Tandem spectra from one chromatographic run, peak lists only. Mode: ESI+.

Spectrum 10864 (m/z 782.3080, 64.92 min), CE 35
	277.2993=5
	285.1249=3
	302.1138=7
	359.1751=9
	377.1782=21
	488.3175=6
	506.3369=21
	578.3121=12
	635.4475=13
	636.2850=3
	653.4632=100
	707.2368=10
	763.9028=8
	764.6865=7

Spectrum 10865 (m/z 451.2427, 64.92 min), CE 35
	273.1784=13
	291.1710=41
	304.2615=25
	305.2468=84
	391.1177=13
	401.3552=27
	402.4432=10
	415.2344=28
	417.4122=46
	419.2787=46
	432.5071=24
	433.3823=100
	434.2757=9
	442.1425=11

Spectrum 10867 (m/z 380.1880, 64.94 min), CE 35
	121.9478=20
	129.0285=10
	143.1140=6
	176.1245=6
	241.2333=100
	273.2450=26
	275.2109=64
	282.1801=5
	293.2302=6
	305.3013=9
	316.2592=12
	334.2432=25
	361.2914=11
	362.2603=79

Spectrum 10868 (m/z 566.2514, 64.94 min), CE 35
	259.1963=31
	275.2238=11
	316.1893=10
	401.2907=20
	404.1576=16
	419.2990=100
	420.2880=35
	437.1833=72
	438.3337=20
	473.2861=12
	491.3386=29
	492.3602=12
	548.3279=89
	549.3120=47

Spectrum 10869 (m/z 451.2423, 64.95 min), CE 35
	273.2343=17
	291.2064=33
	304.3527=31
	305.2838=70
	391.1980=9
	401.2849=29
	404.9998=11
	415.2420=24
	417.4312=32
	419.4033=30
	422.3723=9
	432.2736=28
	433.2944=100
	434.3694=13

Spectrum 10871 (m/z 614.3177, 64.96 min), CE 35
	348.3898=16
	392.1588=12
	435.1755=14
	467.3188=100
	481.5723=10
	485.1675=58
	492.3008=10
	539.2565=21
	564.2571=45
	578.1945=12
	581.3657=43
	582.4502=36
	595.2430=41
	596.3578=85

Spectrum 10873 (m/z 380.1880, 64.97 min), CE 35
	122.0061=18
	129.0228=15
	181.0914=8
	204.2054=7
	241.2644=67
	273.1521=32
	275.1341=82
	276.2529=8
	305.2834=15
	316.2022=7
	334.3168=39
	344.2368=8
	361.2127=26
	362.2698=100

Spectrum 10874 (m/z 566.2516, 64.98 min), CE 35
	179.1252=2
	259.1609=3
	260.1102=2
	273.9746=3
	419.2847=3
	420.4487=14
	421.3640=100
	437.3580=3
	438.2982=7
	439.2612=16
	492.1965=3
	493.3482=9
	549.3453=13
	550.3566=9

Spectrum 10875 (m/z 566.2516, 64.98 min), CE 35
	259.1992=44
	316.2737=12
	334.2046=10
	401.2842=20
	404.2138=16
	419.2829=100
	420.3282=39
	437.1740=86
	438.3445=18
	473.3400=11
	491.3359=29
	492.3527=11
	548.3287=92
	549.2988=34

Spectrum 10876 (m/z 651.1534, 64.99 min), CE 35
	184.0952=3
	271.1454=100
	433.2655=5
	475.2234=3
	504.3062=2
	519.2358=60
	565.2401=6
	632.3589=4
	633.4103=6

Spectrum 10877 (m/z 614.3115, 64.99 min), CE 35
	392.2581=15
	467.2075=90
	485.3671=41
	551.1719=15
	553.3292=14
	564.3760=28
	573.2485=15
	578.6143=12
	581.4311=16
	582.3349=12
	583.4991=18
	595.3806=50
	596.4205=100
	604.9567=15

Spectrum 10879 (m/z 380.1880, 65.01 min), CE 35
	122.0091=20
	129.0045=14
	204.0724=8
	241.2036=75
	273.1572=17
	275.2280=64
	276.1905=10
	306.2718=8
	308.0862=11
	310.3248=9
	321.2363=8
	334.2962=33
	361.3699=28
	362.2255=100

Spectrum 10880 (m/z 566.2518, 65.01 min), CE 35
	274.1007=2
	336.2762=2
	420.4211=7
	421.3247=100
	438.3646=5
	439.2493=11
	493.3442=9
	549.3242=6
	550.3324=4

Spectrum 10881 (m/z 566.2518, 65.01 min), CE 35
	259.1313=47
	316.2499=11
	334.1142=14
	401.3087=15
	404.3037=11
	419.2897=100
	420.3166=31
	437.2386=75
	438.3295=16
	473.3391=10
	491.3461=35
	492.3681=12
	548.3144=71
	549.3413=31

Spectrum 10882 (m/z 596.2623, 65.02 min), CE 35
	363.2831=3
	435.3360=7
	436.3482=2
	449.3726=2
	450.3682=2
	467.3594=4
	521.2628=5
	552.3646=4
	564.2736=100
	565.2973=45
	578.3467=5
	579.4069=3

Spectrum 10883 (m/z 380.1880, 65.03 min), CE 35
	265.2206=7
	274.8836=13
	276.2908=15
	277.1292=6
	293.2882=9
	310.3767=8
	321.0352=8
	323.1831=6
	334.2760=30
	335.2542=17
	345.1322=6
	353.1730=7
	362.2908=38
	363.2925=100

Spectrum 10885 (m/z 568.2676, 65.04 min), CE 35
	421.2716=100
	438.4718=4
	439.3240=8
	493.2457=8
	549.3526=3
	550.3016=3

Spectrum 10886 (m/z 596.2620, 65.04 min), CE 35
	435.3934=7
	453.2659=5
	489.3563=2
	521.3824=2
	564.2933=100
	567.2888=2
	577.5729=3
	578.4714=4

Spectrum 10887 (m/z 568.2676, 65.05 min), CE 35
	336.3104=2
	421.3008=100
	422.2951=26
	439.1881=12
	440.2990=2
	493.3339=7
	494.3454=3
	550.2532=3

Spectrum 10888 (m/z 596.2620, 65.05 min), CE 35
	435.2767=9
	436.3262=3
	449.4212=3
	454.2869=2
	467.2805=3
	521.3928=3
	552.4639=4
	564.2793=100
	565.3829=49
	578.3597=7
	579.3378=5

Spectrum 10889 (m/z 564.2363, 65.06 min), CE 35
	234.0875=6
	257.2472=9
	289.1901=7
	305.3019=5
	332.3457=3
	417.2855=26
	435.2330=100
	489.3585=20
	546.2677=17

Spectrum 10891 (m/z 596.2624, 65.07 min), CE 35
	435.2448=6
	453.1792=5
	467.2936=2
	564.2802=100
	567.4703=2
	577.3376=2
	578.3427=5

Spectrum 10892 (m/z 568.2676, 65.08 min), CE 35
	274.1188=2
	336.1769=2
	421.2788=100
	422.3962=31
	439.1716=13
	440.2265=2
	493.2997=8
	494.3602=3
	550.3295=2

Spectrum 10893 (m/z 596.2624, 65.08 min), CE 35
	389.1836=3
	435.2448=7
	436.2325=3
	467.2312=4
	521.3590=3
	552.4123=3
	564.2753=100
	565.2568=58
	578.5062=5
	579.4925=3

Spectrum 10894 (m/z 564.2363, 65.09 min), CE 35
	234.1151=8
	257.2469=11
	289.1661=8
	305.1751=4
	332.2626=3
	386.2115=3
	417.2772=22
	435.2737=100
	489.3098=18
	545.3522=3
	546.3565=16
	547.2933=2

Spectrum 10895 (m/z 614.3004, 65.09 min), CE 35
	392.2967=19
	402.3754=17
	445.1289=14
	454.2451=15
	467.4341=100
	485.1655=30
	532.0091=26
	539.3915=22
	540.9690=19
	564.2517=34
	581.2609=49
	582.3581=35
	595.3376=73
	596.4229=68

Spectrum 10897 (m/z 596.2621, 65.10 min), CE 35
	435.2734=5
	453.2128=6
	564.3344=100
	577.4255=2
	578.3694=2

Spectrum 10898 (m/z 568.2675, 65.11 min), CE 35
	274.0966=2
	421.3079=100
	422.3108=28
	439.1488=13
	440.1316=2
	493.3000=7
	494.4188=3
	550.3013=2

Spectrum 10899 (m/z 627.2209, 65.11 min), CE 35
	289.1038=17
	443.3206=45
	460.8722=22
	478.8876=14
	488.4544=18
	497.3931=25
	551.2737=12
	565.4784=22
	566.4297=20
	582.8763=12
	590.6353=14
	595.6693=14
	608.3626=100
	609.3207=60

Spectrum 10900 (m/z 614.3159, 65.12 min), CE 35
	348.4050=13
	392.2693=14
	427.3673=12
	452.2709=21
	467.2529=77
	468.2042=16
	484.5599=17
	485.4636=30
	538.9629=13
	563.3616=18
	581.0469=17
	582.7438=13
	595.2313=81
	596.3878=100

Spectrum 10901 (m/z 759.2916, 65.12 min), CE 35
	511.3470=2
	568.4521=5
	594.3764=15
	595.3051=2
	612.3589=36
	613.2282=3
	629.8062=14
	630.4417=100
	740.8356=3
	741.4762=7

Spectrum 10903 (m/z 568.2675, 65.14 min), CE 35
	274.0861=2
	421.3135=22
	422.3127=68
	423.3159=100
	439.2017=4
	440.2915=7
	441.2728=7
	494.3201=4
	495.3605=8
	551.4760=2
	552.3984=4

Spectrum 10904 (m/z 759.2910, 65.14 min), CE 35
	543.3951=2
	568.2885=4
	594.3911=15
	595.3599=3
	612.3042=32
	613.1873=2
	630.3909=100
	741.4092=7

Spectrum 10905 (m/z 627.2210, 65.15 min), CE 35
	289.1355=13
	437.3506=10
	443.2916=27
	461.2546=22
	479.3538=12
	488.7919=8
	497.0613=12
	566.4181=16
	583.4404=13
	591.3329=9
	594.6925=11
	608.2948=100
	609.4180=52
	617.9924=9

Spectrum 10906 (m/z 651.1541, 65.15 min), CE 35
	183.9919=4
	271.1048=100
	403.2980=4
	433.1484=6
	475.1351=3
	519.1700=58
	565.1186=6
	618.2851=5
	632.3983=8
	633.3477=5

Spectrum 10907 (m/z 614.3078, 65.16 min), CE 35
	449.3465=15
	466.5549=26
	467.4029=74
	485.1246=23
	539.1548=23
	563.0506=17
	564.4579=46
	578.3220=15
	581.3970=41
	582.4758=31
	595.3225=100
	596.3228=96
	597.1892=16
	605.2323=15

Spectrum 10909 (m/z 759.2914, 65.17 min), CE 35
	568.4147=4
	594.3261=17
	595.3275=3
	612.3654=34
	630.3521=100
	741.2291=9

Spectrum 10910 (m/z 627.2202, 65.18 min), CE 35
	231.0933=9
	443.1514=33
	461.1879=19
	478.7446=9
	479.4658=17
	488.2795=13
	488.9701=15
	497.1618=13
	566.2751=17
	580.5335=8
	583.4429=19
	591.2421=15
	608.2841=100
	609.4676=57

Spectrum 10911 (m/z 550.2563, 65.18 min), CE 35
	372.3406=4
	403.2724=6
	421.3237=7
	429.3657=4
	475.3641=8
	532.3026=100

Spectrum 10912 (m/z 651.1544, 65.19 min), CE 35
	184.0687=4
	271.0554=100
	403.3422=4
	433.1618=5
	475.2632=4
	519.2490=52
	565.1225=6
	618.2642=4
	619.2448=2
	632.3600=6
	633.3929=7

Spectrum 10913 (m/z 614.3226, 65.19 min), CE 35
	395.1795=13
	401.7421=12
	467.1525=29
	485.2792=30
	521.3102=18
	539.2250=14
	563.4675=17
	564.4102=24
	577.1625=16
	578.5315=16
	581.3589=40
	595.3509=100
	596.3347=86
	597.6069=21

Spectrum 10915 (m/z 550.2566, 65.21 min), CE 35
	372.3806=4
	403.2466=9
	421.3682=8
	429.3132=4
	475.1346=7
	532.2857=100

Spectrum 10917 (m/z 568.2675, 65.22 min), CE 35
	274.0483=2
	421.3475=29
	422.3262=100
	423.2985=56
	439.0300=3
	440.1556=13
	441.2441=4
	494.3575=8
	495.3310=6
	551.3358=2
	552.4335=2

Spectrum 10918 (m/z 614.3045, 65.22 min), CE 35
	453.3751=14
	467.1530=24
	484.3831=11
	485.3427=15
	539.3978=11
	564.3752=23
	567.2148=11
	577.3671=16
	578.3961=13
	581.3786=18
	595.3372=82
	596.3693=100
	599.2707=9
	605.3068=10

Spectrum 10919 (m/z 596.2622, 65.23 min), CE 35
	436.3460=6
	437.2736=3
	451.3381=6
	565.2424=100
	566.3401=45
	579.3148=3
	580.3484=4

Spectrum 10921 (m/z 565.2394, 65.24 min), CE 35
	257.1632=8
	271.0920=14
	289.1802=8
	417.3015=21
	418.2849=9
	433.2846=6
	435.2363=100
	436.2405=36
	489.2789=15
	490.3589=5
	520.3470=5
	521.4270=4
	546.3019=10
	547.3697=7

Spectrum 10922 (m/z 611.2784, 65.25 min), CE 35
	393.1727=11
	399.2756=15
	417.3369=4
	425.0521=6
	453.2555=4
	464.2120=9
	548.3297=4
	557.2527=9
	561.3401=9
	575.3017=39
	576.4507=3
	578.3545=6
	579.4108=14
	593.2908=100

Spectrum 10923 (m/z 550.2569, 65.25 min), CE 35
	372.2773=6
	403.3303=10
	421.3647=7
	429.2684=4
	475.3421=7
	532.2642=100

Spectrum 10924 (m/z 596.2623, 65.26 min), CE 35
	436.2972=4
	437.2897=3
	451.4590=5
	469.2127=3
	548.4438=2
	565.2164=100
	566.2718=40
	579.3892=4
	580.3121=3

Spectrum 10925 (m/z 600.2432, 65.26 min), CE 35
	259.2825=18
	275.1810=100
	425.3677=9
	452.3820=9
	453.2209=30
	471.1927=27
	524.7443=7
	525.4933=13
	566.5547=7
	567.2393=56
	568.1298=16
	581.4028=20
	582.3144=46
	591.1422=8

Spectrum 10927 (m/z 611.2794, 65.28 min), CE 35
	393.2866=7
	399.2255=12
	407.1960=3
	425.4479=3
	443.2435=3
	464.2830=5
	543.3616=4
	548.3172=4
	557.3528=5
	561.3806=7
	575.3574=33
	576.3917=3
	579.4658=6
	593.2824=100

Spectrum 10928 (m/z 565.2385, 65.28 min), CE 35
	257.2240=8
	271.2193=15
	289.1859=9
	332.1499=4
	417.2905=34
	418.2957=15
	433.2314=6
	435.2830=100
	436.3307=31
	489.2648=14
	490.2634=7
	520.3245=8
	546.3621=10
	547.3347=6

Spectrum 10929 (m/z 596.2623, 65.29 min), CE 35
	436.3146=6
	437.3843=5
	451.3021=3
	469.3168=2
	490.1963=5
	547.3531=5
	564.6904=15
	565.2971=100
	566.2726=52
	579.4066=5
	580.5809=3

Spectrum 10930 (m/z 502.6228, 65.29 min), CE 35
	166.1648=74
	210.0634=18
	244.1213=26
	428.4660=37
	430.0639=10
	444.5320=11
	456.7440=23
	458.4004=12
	459.4354=10
	466.5607=11
	484.4319=100
	485.4500=34
	486.4805=14
	493.0617=10

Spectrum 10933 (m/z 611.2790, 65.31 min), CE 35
	393.1664=9
	399.3046=16
	417.2620=6
	446.3392=4
	464.3422=4
	482.2225=3
	557.4021=7
	558.4470=3
	561.4554=4
	575.3752=44
	579.3489=12
	592.7698=14
	593.3751=100
	594.3453=3

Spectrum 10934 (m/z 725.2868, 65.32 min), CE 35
	277.2604=7
	303.2514=4
	320.2242=11
	431.2627=3
	449.2993=19
	578.4026=28
	579.4321=3
	595.8133=6
	596.4478=100
	692.4141=4
	706.4995=3
	707.3920=6

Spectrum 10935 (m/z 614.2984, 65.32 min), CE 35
	435.3204=11
	466.5483=6
	467.2314=18
	528.6717=6
	539.0140=7
	554.6981=11
	564.3472=20
	576.3325=10
	577.4753=17
	578.4760=9
	581.4812=15
	595.3643=100
	596.3376=61
	597.3268=6

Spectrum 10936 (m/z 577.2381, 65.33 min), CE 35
	371.2742=5
	389.1453=12
	401.3429=82
	402.3365=11
	403.4232=27
	407.1585=14
	513.3690=7
	516.5863=5
	541.2596=15
	542.2042=6
	558.6994=18
	559.3894=100
	560.3396=6
	567.3066=7

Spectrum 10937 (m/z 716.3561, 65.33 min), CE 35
	274.1292=6
	391.3260=4
	409.3085=8
	419.3796=15
	443.2985=7
	529.6896=2
	551.4717=7
	569.5122=100
	587.3834=27
	641.3865=11
	697.5645=9
	698.5406=19

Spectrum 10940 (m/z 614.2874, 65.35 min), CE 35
	467.2999=20
	485.1761=15
	540.7767=11
	549.8939=12
	552.9114=8
	553.5931=8
	564.4403=17
	577.4617=12
	578.3154=19
	581.2462=11
	583.6057=8
	595.3290=100
	596.3018=70
	605.1699=10

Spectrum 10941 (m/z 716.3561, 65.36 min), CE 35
	274.1025=6
	409.4724=9
	419.2237=8
	425.3721=4
	443.2587=7
	551.4421=5
	569.4153=100
	587.3318=20
	641.4512=13
	697.4459=4
	698.4264=20

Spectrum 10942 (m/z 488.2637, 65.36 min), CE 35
	145.9907=8
	148.0020=62
	194.0388=100
	249.2353=5
	263.1870=15
	295.0570=14
	359.3878=4
	415.2261=3
	442.3298=14
	444.4316=7
	446.7803=5
	456.3020=7
	470.2801=54
	478.9659=7

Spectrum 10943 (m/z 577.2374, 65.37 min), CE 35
	359.2415=8
	388.9859=5
	401.2767=100
	402.3359=7
	403.3591=22
	407.0497=9
	448.3021=7
	531.4537=6
	541.4087=13
	542.4342=9
	558.6333=14
	559.3577=97
	560.4678=7
	568.3665=5

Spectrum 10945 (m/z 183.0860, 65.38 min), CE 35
	69.0728=4
	99.0046=3
	111.0753=4
	128.9987=11
	141.9658=4
	146.9499=62
	164.9615=100

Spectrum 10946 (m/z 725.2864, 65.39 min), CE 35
	277.2851=10
	303.1394=4
	320.1633=12
	431.2247=5
	449.1981=18
	578.4147=31
	596.3711=100
	707.4417=5

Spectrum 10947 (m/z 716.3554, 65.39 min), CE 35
	274.2140=8
	419.2250=6
	425.3250=3
	443.3981=12
	551.4139=6
	569.4084=100
	587.4295=16
	641.4194=11
	697.7289=7
	698.4438=26

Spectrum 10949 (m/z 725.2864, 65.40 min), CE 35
	251.1629=2
	277.2118=9
	302.1363=3
	303.1821=5
	320.1070=16
	431.2025=4
	449.2358=29
	450.2965=5
	578.3887=33
	579.3301=14
	596.3569=100
	597.3803=35
	707.3035=7
	708.4540=4

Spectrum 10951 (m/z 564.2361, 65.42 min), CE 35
	184.0560=9
	259.2568=32
	291.2373=20
	334.1927=10
	367.3463=17
	401.2456=10
	417.2615=25
	418.3136=100
	419.3254=67
	420.3293=28
	436.2620=29
	437.2659=77
	491.3752=38
	548.2925=70

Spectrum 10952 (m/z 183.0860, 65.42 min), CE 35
	69.0312=4
	98.9930=3
	111.0057=4
	129.0138=14
	141.9844=3
	146.9636=64
	164.9661=100

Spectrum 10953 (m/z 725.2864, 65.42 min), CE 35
	277.1342=11
	302.0354=5
	303.0353=7
	320.1634=20
	431.2313=5
	449.2422=30
	450.2411=5
	527.3365=3
	578.3254=38
	579.4549=18
	596.3540=100
	597.3691=45
	707.3755=9
	708.4648=5

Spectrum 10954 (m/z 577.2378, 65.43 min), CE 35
	359.1087=10
	389.1968=8
	401.2275=96
	402.3547=15
	403.3630=20
	407.3557=14
	430.4717=5
	431.2735=6
	448.1482=8
	513.2983=8
	541.2141=14
	542.2746=6
	559.2469=100
	560.3764=11

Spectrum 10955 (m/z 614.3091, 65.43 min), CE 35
	353.1761=8
	400.2302=8
	426.1657=7
	454.3923=7
	467.3910=10
	485.4841=9
	488.7324=8
	550.2083=7
	564.4965=20
	577.2390=33
	581.4131=20
	582.4517=9
	595.3926=77
	596.4465=100

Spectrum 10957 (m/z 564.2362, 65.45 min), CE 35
	184.0706=8
	259.1686=29
	291.2023=21
	367.3103=17
	388.3771=14
	417.4225=34
	418.3007=100
	419.2819=70
	420.3412=38
	436.3214=22
	437.3451=66
	463.3338=11
	491.3271=27
	548.2467=69

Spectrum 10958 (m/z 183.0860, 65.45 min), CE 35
	68.9224=4
	98.9683=3
	111.0542=3
	129.0202=11
	141.9506=3
	146.9813=62
	165.0089=100

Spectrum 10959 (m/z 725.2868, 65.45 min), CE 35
	277.1656=16
	302.1350=4
	303.1528=8
	320.1750=23
	431.3499=7
	449.2242=30
	450.3356=8
	527.3189=4
	578.3448=34
	579.3925=21
	596.3892=100
	597.3575=51
	707.3871=8
	708.4351=6

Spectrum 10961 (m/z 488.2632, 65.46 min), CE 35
	145.9962=9
	147.9506=38
	194.0867=100
	249.2000=4
	263.1464=24
	288.2397=3
	295.1340=8
	442.2110=14
	444.3430=9
	446.9004=5
	456.3465=9
	470.3767=39
	471.4386=4
	478.9159=7

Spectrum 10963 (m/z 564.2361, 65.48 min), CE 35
	259.1884=29
	291.2626=21
	367.2783=18
	388.3042=11
	417.3394=37
	418.3281=100
	419.2779=68
	420.2268=43
	435.7032=14
	436.4671=21
	437.2665=52
	463.3085=9
	491.3985=28
	548.3054=65

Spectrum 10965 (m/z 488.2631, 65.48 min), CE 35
	146.1343=8
	148.0899=49
	194.1060=100
	221.0843=4
	249.1552=5
	263.1827=23
	295.1806=18
	359.3755=4
	442.3550=15
	444.3247=18
	456.3161=6
	469.6894=16
	470.4248=47
	479.7689=5

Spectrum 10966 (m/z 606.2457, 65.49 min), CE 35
	503.2532=12
	531.2626=100
	587.6324=5
	588.3243=10

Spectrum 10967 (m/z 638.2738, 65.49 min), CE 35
	331.3846=6
	401.1497=5
	459.2764=100
	473.2287=12
	477.3836=45
	491.2734=42
	492.1655=6
	509.1838=55
	545.5574=4
	563.2893=44
	565.0610=4
	606.2976=28
	619.5220=14
	620.4875=40

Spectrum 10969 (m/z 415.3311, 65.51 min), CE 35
	204.1046=7
	226.2339=3
	228.1352=3
	230.2120=4
	273.1965=3
	314.3539=3
	318.3513=2
	325.3783=3
	326.3085=5
	328.3266=18
	338.3745=4
	356.3522=100
	357.4044=2
	397.4132=5

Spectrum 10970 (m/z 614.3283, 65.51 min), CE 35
	402.0241=21
	454.3141=28
	455.2620=17
	467.0905=18
	484.2485=13
	485.1544=11
	539.5297=13
	555.5830=15
	564.4300=25
	581.3416=50
	582.3779=12
	586.3516=12
	595.3475=70
	596.4125=100

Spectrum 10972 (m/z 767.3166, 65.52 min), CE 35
	467.9781=14
	563.5521=13
	569.4045=14
	602.1551=26
	619.8845=22
	637.4792=12
	638.1364=14
	705.3875=100
	721.2330=15
	723.7086=17
	729.8729=14
	735.4990=13
	748.6386=44
	749.5739=17

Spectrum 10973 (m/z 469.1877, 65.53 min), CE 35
	233.2820=4
	261.1472=100
	293.1331=9
	383.2820=2
	450.3958=10
	451.3905=7
	460.2827=2

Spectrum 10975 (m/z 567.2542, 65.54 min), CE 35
	184.0826=17
	259.1989=32
	291.1955=31
	367.2198=35
	388.2878=32
	419.2794=80
	420.2692=83
	437.2502=89
	438.2461=23
	463.3210=18
	491.3048=37
	492.3017=16
	548.3333=100
	549.3404=61

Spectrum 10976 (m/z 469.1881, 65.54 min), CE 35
	233.2272=4
	243.1203=2
	261.1538=100
	293.2089=8
	424.9897=2
	450.3459=9
	451.1535=7

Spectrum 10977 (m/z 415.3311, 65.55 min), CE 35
	204.1889=9
	230.1476=3
	240.2351=3
	273.1955=3
	286.2896=3
	296.3510=10
	314.3736=3
	324.2914=29
	326.3827=4
	328.3399=17
	338.3262=4
	356.3684=100
	370.4147=3
	397.3459=4

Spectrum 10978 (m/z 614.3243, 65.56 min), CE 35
	401.8610=12
	435.3314=13
	454.2574=7
	455.1925=11
	467.4794=22
	539.8996=11
	553.4142=7
	564.3232=17
	567.7211=8
	577.3775=10
	581.6153=23
	582.4977=9
	595.2590=37
	596.3961=100

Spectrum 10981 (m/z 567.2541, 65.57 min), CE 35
	184.0820=16
	259.1854=28
	291.2273=29
	367.2653=28
	388.2845=24
	419.2039=72
	420.2685=100
	421.2390=15
	437.2825=69
	438.4089=19
	463.2883=15
	491.2925=45
	548.3420=95
	549.3759=65

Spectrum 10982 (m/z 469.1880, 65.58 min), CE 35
	233.1889=4
	243.2013=2
	261.2579=100
	293.2281=7
	450.3140=6
	451.2483=5

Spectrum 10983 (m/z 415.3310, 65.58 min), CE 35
	204.1559=10
	230.2494=3
	231.2624=2
	273.2243=5
	286.3085=2
	296.3153=10
	314.3185=2
	324.3205=31
	326.3994=4
	328.2910=20
	356.3171=100
	370.3544=3
	397.3288=7
	398.2458=3

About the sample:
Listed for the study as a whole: Petroselinum crispum, blank sample
MS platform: LTQ-FT (Thermo Fisher Scientific)
Sample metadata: organism: Petroselinum crispum; cultivar: Paramount; treatment: cultivation shelf grown; tissue: root
Dataset: LC-MS analysis of parsley
Repository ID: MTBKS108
